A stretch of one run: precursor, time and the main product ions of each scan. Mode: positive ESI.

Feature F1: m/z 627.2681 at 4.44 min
Very strong [above 60% of base peak]:
547.361 / 625.271
Strong [25-60%]:
545.341 / 548.368
Medium [5-25%]:
149.095 / 175.142 / 231.180 / 235.134 / 448.092 / 515.793 / 531.370 / 546.347 / 549.356 / 591.212 / 610.380 / 623.364 / 624.382 / 625.370

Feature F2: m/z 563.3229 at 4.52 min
Very strong [above 60% of base peak]:
193.153 / 221.159 / 561.347
Strong [25-60%]:
116.061 / 129.073 / 173.132 / 218.124 / 229.133 / 333.204 / 380.161 / 397.138 / 442.033 / 456.116 / 471.347 / 489.347 / 510.711 / 511.598 / 525.803

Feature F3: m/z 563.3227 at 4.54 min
Very strong [above 60% of base peak]:
281.169 / 282.165 / 303.867 / 364.869 / 525.297 / 532.308
Strong [25-60%]:
147.115 / 155.106 / 163.115 / 298.162 / 371.058 / 403.102 / 422.318 / 452.124 / 461.192 / 471.352 / 545.183 / 561.340

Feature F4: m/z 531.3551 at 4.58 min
Very strong [above 60% of base peak]:
529.348
Medium [5-25%]:
87.862 / 120.143 / 182.105 / 229.160 / 253.996 / 282.163 / 333.186 / 337.278 / 346.226 / 363.194 / 445.292 / 446.286 / 447.277 / 474.676 / 487.212 / 499.332 / 531.361

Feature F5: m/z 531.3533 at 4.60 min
Very strong [above 60% of base peak]:
529.345
Medium [5-25%]:
107.049 / 109.102 / 156.068 / 191.093 / 191.112 / 193.123 / 201.202 / 273.157 / 282.161 / 302.145 / 380.110 / 419.852 / 442.100 / 445.298 / 456.388 / 512.345 / 529.286

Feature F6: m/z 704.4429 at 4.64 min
Very strong [above 60% of base peak]:
649.390
Strong [25-60%]:
589.367
Medium [5-25%]:
209.142 / 223.129 / 233.164 / 257.044 / 387.166 / 448.083 / 487.357 / 540.930 / 562.164 / 590.383 / 611.406 / 627.403 / 641.302 / 649.021 / 649.468 / 683.433

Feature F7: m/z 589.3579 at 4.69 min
Very strong [above 60% of base peak]:
529.350
Strong [25-60%]:
530.355
Medium [5-25%]:
205.021 / 352.397 / 387.142 / 399.688 / 411.270 / 420.949 / 488.202 / 488.473 / 518.250 / 527.506 / 531.358 / 532.366 / 533.259 / 535.263 / 551.269 / 571.279

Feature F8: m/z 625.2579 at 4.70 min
Very strong [above 60% of base peak]:
547.362
Strong [25-60%]:
545.341 / 548.359 / 625.265
Medium [5-25%]:
112.017 / 135.083 / 135.114 / 149.132 / 163.109 / 175.141 / 227.185 / 441.058 / 489.345 / 532.363 / 543.325 / 591.390 / 609.400 / 610.414

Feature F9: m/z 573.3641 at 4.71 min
Very strong [above 60% of base peak]:
513.356 / 514.356
Medium [5-25%]:
48.963 / 132.909 / 148.094 / 155.102 / 205.157 / 226.948 / 261.128 / 311.087 / 333.171 / 401.134 / 421.676 / 515.356 / 519.805 / 525.506 / 528.989 / 571.360

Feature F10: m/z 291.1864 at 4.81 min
Very strong [above 60% of base peak]:
165.101
Strong [25-60%]:
115.955 / 133.969 / 146.148 / 160.135 / 287.065 / 289.132
Medium [5-25%]:
96.079 / 110.089 / 123.973 / 153.066 / 184.971 / 193.098 / 197.035 / 204.118 / 252.020 / 253.012 / 265.018

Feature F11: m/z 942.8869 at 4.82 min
Very strong [above 60% of base peak]:
482.950 / 484.948
Strong [25-60%]:
424.994 / 446.974 / 480.955
Medium [5-25%]:
387.021 / 389.019 / 391.011 / 408.998 / 422.997 / 426.989 / 444.978 / 448.968 / 481.957 / 483.955 / 485.949 / 486.945 / 500.961

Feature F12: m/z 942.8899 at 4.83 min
Very strong [above 60% of base peak]:
482.953 / 484.949
Strong [25-60%]:
480.953
Medium [5-25%]:
387.019 / 389.016 / 391.013 / 409.000 / 410.999 / 422.994 / 424.992 / 426.989 / 444.976 / 446.975 / 448.969 / 483.954 / 485.952 / 486.945 / 500.961

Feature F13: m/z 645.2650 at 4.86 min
Very strong [above 60% of base peak]:
643.278
Strong [25-60%]:
403.244 / 563.352
Medium [5-25%]:
177.088 / 404.247 / 405.263 / 425.000 / 463.288 / 487.302 / 505.312 / 529.346 / 531.328 / 532.326 / 533.350 / 545.343 / 561.337 / 564.358 / 642.259

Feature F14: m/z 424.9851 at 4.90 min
Very strong [above 60% of base peak]:
141.068 / 175.025 / 300.020 / 302.016 / 422.994
Strong [25-60%]:
113.070 / 130.043 / 166.018 / 168.015 / 192.024 / 196.016 / 273.012 / 287.065 / 299.016 / 301.009 / 304.014 / 389.018 / 417.002

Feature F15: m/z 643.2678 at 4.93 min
Very strong [above 60% of base peak]:
403.245 / 531.331 / 563.355
Strong [25-60%]:
447.269 / 532.334 / 545.345
Medium [5-25%]:
259.169 / 279.155 / 305.174 / 389.019 / 404.245 / 424.999 / 475.306 / 493.306 / 505.313 / 546.350 / 564.359 / 641.261

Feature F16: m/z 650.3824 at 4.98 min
Very strong [above 60% of base peak]:
529.350
Strong [25-60%]:
530.352
Medium [5-25%]:
282.165 / 293.128 / 449.272 / 531.353 / 532.329 / 533.340 / 534.354 / 556.764 / 565.355 / 589.368 / 590.376 / 646.281 / 647.286
Weak [below 5%]:
163.107 / 384.086 / 648.288

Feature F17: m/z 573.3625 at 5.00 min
Very strong [above 60% of base peak]:
513.352 / 571.365
Strong [25-60%]:
141.066 / 429.295 / 430.305 / 511.346
Medium [5-25%]:
69.064 / 180.099 / 186.994 / 264.141 / 274.133 / 325.126 / 338.049 / 415.321 / 460.970 / 479.785 / 494.279 / 557.309

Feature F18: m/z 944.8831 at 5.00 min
Very strong [above 60% of base peak]:
482.949 / 484.947
Strong [25-60%]:
480.951
Medium [5-25%]:
387.021 / 389.013 / 409.002 / 410.997 / 424.998 / 444.969 / 446.968 / 447.975 / 448.968 / 483.947 / 485.953 / 486.944 / 488.944 / 500.961 / 502.957

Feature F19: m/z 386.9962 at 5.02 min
Very strong [above 60% of base peak]:
179.081 / 385.005
Strong [25-60%]:
163.086 / 191.085 / 199.063 / 235.034 / 281.159 / 285.106 / 349.029 / 352.240 / 385.231
Medium [5-25%]:
141.066 / 147.120 / 195.156 / 223.165 / 311.045 / 353.045 / 364.212

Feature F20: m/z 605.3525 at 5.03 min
Very strong [above 60% of base peak]:
545.341
Strong [25-60%]:
546.352
Medium [5-25%]:
147.116 / 149.098 / 172.000 / 217.158 / 224.905 / 261.161 / 303.095 / 332.166 / 373.254 / 504.943 / 529.351 / 533.244 / 547.358 / 569.268 / 569.305 / 585.241

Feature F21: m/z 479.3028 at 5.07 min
Very strong [above 60% of base peak]:
408.999 / 444.976 / 446.983
Strong [25-60%]:
109.104 / 140.060 / 288.918 / 291.158 / 313.208 / 315.077 / 386.168 / 411.007 / 420.978 / 422.981 / 439.275 / 444.938 / 445.996 / 475.349 / 477.295

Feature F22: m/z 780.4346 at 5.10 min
Very strong [above 60% of base peak]:
709.388 / 766.368
Strong [25-60%]:
113.094 / 213.929 / 227.179 / 232.138 / 237.110 / 265.942 / 368.138 / 471.235 / 506.259 / 507.029 / 548.259 / 549.308 / 552.083 / 553.117 / 596.450 / 708.403

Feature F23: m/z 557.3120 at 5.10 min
Very strong [above 60% of base peak]:
479.312
Strong [25-60%]:
415.935 / 480.322 / 497.321
Medium [5-25%]:
101.002 / 218.107 / 239.069 / 273.161 / 309.934 / 331.123 / 345.060 / 355.205 / 391.994 / 424.985 / 464.039 / 478.967 / 489.301 / 557.306

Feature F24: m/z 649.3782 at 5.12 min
Very strong [above 60% of base peak]:
589.368
Strong [25-60%]:
529.347 / 530.351 / 590.374 / 631.253 / 646.285 / 647.283 / 647.364
Medium [5-25%]:
308.027 / 389.013 / 391.781 / 403.249 / 411.113 / 412.074 / 514.590 / 583.028 / 591.384 / 629.261

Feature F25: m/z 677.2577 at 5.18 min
Very strong [above 60% of base peak]:
283.152
Medium [5-25%]:
131.104 / 152.093 / 169.084 / 189.128 / 216.982 / 223.123 / 231.183 / 284.155 / 300.186 / 352.046 / 359.083 / 368.887 / 398.710 / 476.434 / 539.908 / 675.270 / 677.268

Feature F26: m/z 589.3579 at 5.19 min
Very strong [above 60% of base peak]:
529.350
Strong [25-60%]:
530.354
Medium [5-25%]:
149.092 / 189.124 / 193.159 / 471.344 / 472.972 / 479.312 / 490.975 / 531.354 / 533.250 / 535.262 / 536.241 / 546.745 / 551.277 / 553.259 / 569.284 / 571.281

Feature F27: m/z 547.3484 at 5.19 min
Very strong [above 60% of base peak]:
545.339
Strong [25-60%]:
147.057 / 166.031 / 193.787 / 215.145 / 233.103 / 249.213 / 327.679 / 334.181 / 341.248 / 367.268 / 376.120 / 387.013 / 399.203 / 459.147 / 465.957 / 505.274 / 533.751

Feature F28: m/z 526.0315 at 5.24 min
Very strong [above 60% of base peak]:
524.047
Strong [25-60%]:
482.952
Medium [5-25%]:
132.057 / 141.063 / 221.150 / 248.064 / 387.018 / 411.003 / 446.976 / 447.980 / 448.970 / 450.976 / 454.092 / 468.081 / 471.337 / 483.964 / 484.950 / 486.948

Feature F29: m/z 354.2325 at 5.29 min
Very strong [above 60% of base peak]:
273.159 / 352.225
Strong [25-60%]:
86.962 / 105.067 / 171.116 / 187.113 / 190.062 / 218.115 / 231.131 / 232.150 / 252.134 / 260.929 / 264.158 / 266.202 / 279.192 / 296.001 / 337.106 / 345.142

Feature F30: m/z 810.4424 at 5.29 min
Very strong [above 60% of base peak]:
808.447
Strong [25-60%]:
738.412
Medium [5-25%]:
143.991 / 185.099 / 216.139 / 301.170 / 321.244 / 354.231 / 380.254 / 404.850 / 443.138 / 449.129 / 454.158 / 461.273 / 499.317 / 530.290 / 595.376 / 739.397

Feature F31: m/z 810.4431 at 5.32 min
Very strong [above 60% of base peak]:
808.444
Medium [5-25%]:
197.093 / 273.045 / 291.192 / 336.916 / 354.234 / 357.252 / 389.017 / 399.716 / 420.253 / 461.260 / 497.355 / 509.003 / 547.388 / 642.357 / 717.442 / 738.404 / 739.414

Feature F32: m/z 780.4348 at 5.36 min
Very strong [above 60% of base peak]:
708.394
Strong [25-60%]:
565.335 / 709.395
Medium [5-25%]:
301.111 / 360.208 / 480.238 / 543.309 / 612.345 / 652.387 / 667.290 / 681.421 / 683.384 / 683.426 / 684.423 / 710.382 / 711.415 / 724.394 / 753.463

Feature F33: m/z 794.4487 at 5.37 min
Very strong [above 60% of base peak]:
408.305 / 666.124 / 792.442
Strong [25-60%]:
135.077 / 196.036 / 199.118 / 281.206 / 301.173 / 302.048 / 307.084 / 337.207 / 340.146 / 380.281 / 417.221 / 478.230 / 561.216 / 566.822 / 722.418

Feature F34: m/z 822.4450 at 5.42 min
Very strong [above 60% of base peak]:
223.126 / 282.151 / 348.240 / 350.230 / 355.910 / 356.260 / 362.144 / 399.187 / 399.219 / 428.113 / 503.999 / 560.603 / 617.030 / 629.652 / 755.913 / 820.636
Strong [25-60%]:
428.970 / 597.325

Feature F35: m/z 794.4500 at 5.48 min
Very strong [above 60% of base peak]:
722.411
Strong [25-60%]:
218.113 / 285.215 / 367.188 / 376.951 / 625.335 / 723.407 / 791.418
Medium [5-25%]:
183.079 / 268.105 / 340.198 / 478.988 / 565.080 / 650.290 / 658.799 / 712.427 / 723.180 / 790.602

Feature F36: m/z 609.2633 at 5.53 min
Very strong [above 60% of base peak]:
529.348 / 530.352
Strong [25-60%]:
606.373
Medium [5-25%]:
147.117 / 185.085 / 205.162 / 209.113 / 213.179 / 393.710 / 401.146 / 409.238 / 445.286 / 511.347 / 531.343 / 545.342 / 605.369 / 607.271 / 607.378

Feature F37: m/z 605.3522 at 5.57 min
Very strong [above 60% of base peak]:
529.347
Strong [25-60%]:
109.070 / 149.092 / 181.131 / 198.139 / 349.232 / 383.680 / 401.145 / 426.225 / 445.294 / 543.325 / 545.343 / 569.285 / 602.406 / 603.399 / 603.411
Medium [5-25%]:
418.726 / 602.160

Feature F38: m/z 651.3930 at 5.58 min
Very strong [above 60% of base peak]:
475.296 / 529.349 / 589.368 / 591.384 / 649.385
Strong [25-60%]:
149.994 / 256.300 / 297.111 / 421.232 / 424.165 / 531.247 / 531.351 / 592.388 / 592.425 / 593.398 / 606.480 / 631.185 / 649.156

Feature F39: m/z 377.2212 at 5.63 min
Very strong [above 60% of base peak]:
264.156
Strong [25-60%]:
188.095 / 212.099 / 222.119 / 282.167 / 305.121 / 357.102 / 359.103 / 375.217 / 375.250
Medium [5-25%]:
151.081 / 273.161 / 307.157 / 314.121 / 323.123 / 338.123 / 351.303 / 358.104

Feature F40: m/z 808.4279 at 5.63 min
Very strong [above 60% of base peak]:
421.227 / 579.345 / 651.402 / 736.382 / 737.383 / 780.456
Strong [25-60%]:
119.013 / 334.094 / 355.122 / 381.178 / 393.221 / 429.745 / 498.172 / 510.265 / 512.232 / 560.735 / 652.435 / 695.384

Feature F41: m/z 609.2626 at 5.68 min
Very strong [above 60% of base peak]:
529.348
Strong [25-60%]:
530.357
Medium [5-25%]:
164.085 / 209.120 / 219.140 / 221.159 / 271.169 / 315.159 / 367.260 / 405.711 / 445.294 / 453.323 / 471.317 / 544.310 / 597.252 / 605.868 / 606.362 / 607.263

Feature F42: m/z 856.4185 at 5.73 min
Very strong [above 60% of base peak]:
810.428
Strong [25-60%]:
738.375 / 794.473 / 811.435 / 812.450
Medium [5-25%]:
327.121 / 415.224 / 500.241 / 536.263 / 543.244 / 546.248 / 559.274 / 564.316 / 666.309 / 739.373 / 812.440 / 814.426 / 816.465

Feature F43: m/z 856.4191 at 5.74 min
Very strong [above 60% of base peak]:
738.368 / 794.467 / 810.424
Strong [25-60%]:
546.241 / 711.368 / 739.374 / 754.366 / 811.445 / 812.430
Medium [5-25%]:
434.199 / 435.196 / 516.242 / 559.223 / 559.276 / 600.308 / 726.365 / 755.375 / 795.466

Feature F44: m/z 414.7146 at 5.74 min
Very strong [above 60% of base peak]:
265.128 / 413.200 / 414.709
Strong [25-60%]:
106.061 / 141.092 / 145.103 / 196.127 / 250.045 / 251.124 / 280.138 / 289.151 / 307.267 / 315.141 / 325.126 / 338.177 / 367.165 / 395.275 / 412.700

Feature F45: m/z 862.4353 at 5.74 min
Very strong [above 60% of base peak]:
794.467 / 795.473
Medium [5-25%]:
504.253 / 722.407 / 742.357 / 744.390 / 796.469 / 812.425 / 816.442 / 817.440 / 817.480 / 842.475 / 859.425 / 859.516 / 860.434
Weak [below 5%]:
122.861 / 723.406 / 797.478

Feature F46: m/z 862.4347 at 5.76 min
Very strong [above 60% of base peak]:
794.463
Strong [25-60%]:
795.465
Medium [5-25%]:
405.720 / 567.319 / 723.416 / 740.388 / 796.472 / 797.467 / 813.443 / 816.443 / 858.449
Weak [below 5%]:
225.108 / 562.253 / 565.311 / 742.372 / 767.210 / 814.435 / 817.465

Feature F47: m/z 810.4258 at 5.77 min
Very strong [above 60% of base peak]:
316.138 / 413.204 / 511.178 / 626.399 / 641.323 / 739.376 / 773.453 / 807.487
Strong [25-60%]:
139.066 / 162.097 / 350.211 / 371.184 / 405.712 / 422.195 / 627.291 / 634.375 / 738.377 / 808.431

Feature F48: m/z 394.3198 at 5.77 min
Very strong [above 60% of base peak]:
317.211
Strong [25-60%]:
138.974 / 140.070 / 148.070 / 159.118 / 161.131 / 263.158 / 265.086 / 266.140 / 269.972 / 273.157 / 327.191 / 351.207 / 353.268 / 357.158 / 362.269 / 364.295 / 383.747

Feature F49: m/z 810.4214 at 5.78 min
Very strong [above 60% of base peak]:
506.330 / 738.375 / 808.450
Strong [25-60%]:
131.093 / 197.137 / 257.139 / 359.701 / 387.714 / 400.225 / 405.723 / 406.709 / 413.201 / 415.194 / 431.744 / 457.301 / 736.372 / 754.676 / 783.447

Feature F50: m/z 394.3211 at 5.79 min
Very strong [above 60% of base peak]:
135.074 / 258.162 / 295.194 / 317.205 / 327.196 / 341.199 / 342.676
Strong [25-60%]:
91.055 / 132.086 / 175.146 / 183.105 / 189.125 / 248.095 / 251.126 / 259.080 / 273.163 / 327.693 / 339.661

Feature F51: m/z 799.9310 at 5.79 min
Very strong [above 60% of base peak]:
796.472
Strong [25-60%]:
795.468 / 797.475
Medium [5-25%]:
413.707
Weak [below 5%]:
340.197 / 405.717 / 406.219 / 414.211 / 414.711 / 415.215 / 463.185 / 659.403 / 724.411 / 768.489 / 794.449 / 795.864 / 796.354 / 797.598

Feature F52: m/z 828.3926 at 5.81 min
Very strong [above 60% of base peak]:
648.346 / 708.371
Strong [25-60%]:
528.307 / 544.332 / 588.331 / 709.366 / 768.378
Medium [5-25%]:
405.716 / 406.209 / 424.217 / 448.272 / 528.494 / 530.362 / 627.266 / 637.325 / 769.380 / 769.415 / 788.061

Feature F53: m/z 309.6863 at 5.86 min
Very strong [above 60% of base peak]:
211.118 / 218.130 / 287.697 / 292.168 / 300.690
Strong [25-60%]:
112.007 / 173.098 / 181.904 / 208.141 / 227.133 / 255.164 / 271.696 / 276.169 / 281.156 / 293.981 / 300.059 / 301.182 / 307.259

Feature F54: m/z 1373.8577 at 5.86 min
Very strong [above 60% of base peak]:
602.412 / 794.465
Strong [25-60%]:
603.416 / 795.466
Medium [5-25%]:
603.478 / 604.420 / 796.477
Weak [below 5%]:
425.691 / 477.229 / 482.426 / 528.888 / 598.387 / 602.934 / 605.418 / 793.469 / 801.558 / 872.624 / 894.412

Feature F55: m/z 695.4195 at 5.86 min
Very strong [above 60% of base peak]:
405.720 / 695.430
Strong [25-60%]:
406.226 / 414.725
Medium [5-25%]:
235.174 / 297.197 / 319.210 / 381.217 / 397.289 / 406.341 / 406.720 / 407.209 / 409.480 / 415.228 / 622.347 / 631.406 / 691.203 / 693.203

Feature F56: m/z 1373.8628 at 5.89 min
Very strong [above 60% of base peak]:
602.412 / 794.466
Strong [25-60%]:
603.416 / 795.467
Medium [5-25%]:
604.422 / 796.474
Weak [below 5%]:
173.093 / 269.152 / 350.431 / 431.315 / 522.490 / 605.408 / 606.398 / 635.288 / 638.307 / 689.723 / 696.418 / 797.482

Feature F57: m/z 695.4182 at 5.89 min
Very strong [above 60% of base peak]:
405.719
Strong [25-60%]:
406.221
Medium [5-25%]:
240.169 / 280.138 / 330.170 / 338.687 / 355.186 / 356.793 / 405.988 / 406.723 / 407.715 / 408.205 / 409.082 / 414.722 / 415.729 / 535.988 / 679.407 / 693.191

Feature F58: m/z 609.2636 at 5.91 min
Very strong [above 60% of base peak]:
529.348
Strong [25-60%]:
530.352 / 571.273
Medium [5-25%]:
155.104 / 211.161 / 300.693 / 309.691 / 347.219 / 399.163 / 422.285 / 520.234 / 526.268 / 572.288 / 605.359 / 605.432 / 606.374 / 606.420 / 607.309

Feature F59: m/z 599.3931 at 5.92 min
Very strong [above 60% of base peak]:
419.288 / 431.323
Strong [25-60%]:
475.313
Medium [5-25%]:
420.290 / 432.330 / 584.405
Weak [below 5%]:
105.938 / 141.094 / 290.086 / 310.214 / 318.239 / 363.261 / 405.725 / 476.320 / 502.294 / 515.991 / 580.417 / 596.385

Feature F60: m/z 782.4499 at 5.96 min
Very strong [above 60% of base peak]:
176.112 / 197.113 / 235.183 / 284.194 / 323.685 / 325.183 / 327.258 / 331.245 / 342.256 / 397.727 / 398.245 / 405.720 / 528.316 / 611.353 / 633.879 / 707.905 / 727.425 / 746.759

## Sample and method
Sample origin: Cyanobacteria
Instrument: maXis
Preparation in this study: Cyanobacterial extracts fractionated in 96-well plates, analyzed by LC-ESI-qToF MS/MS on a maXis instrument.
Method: LC-ESI-qToF MS/MS, maXis
Title: Cyanobacteria
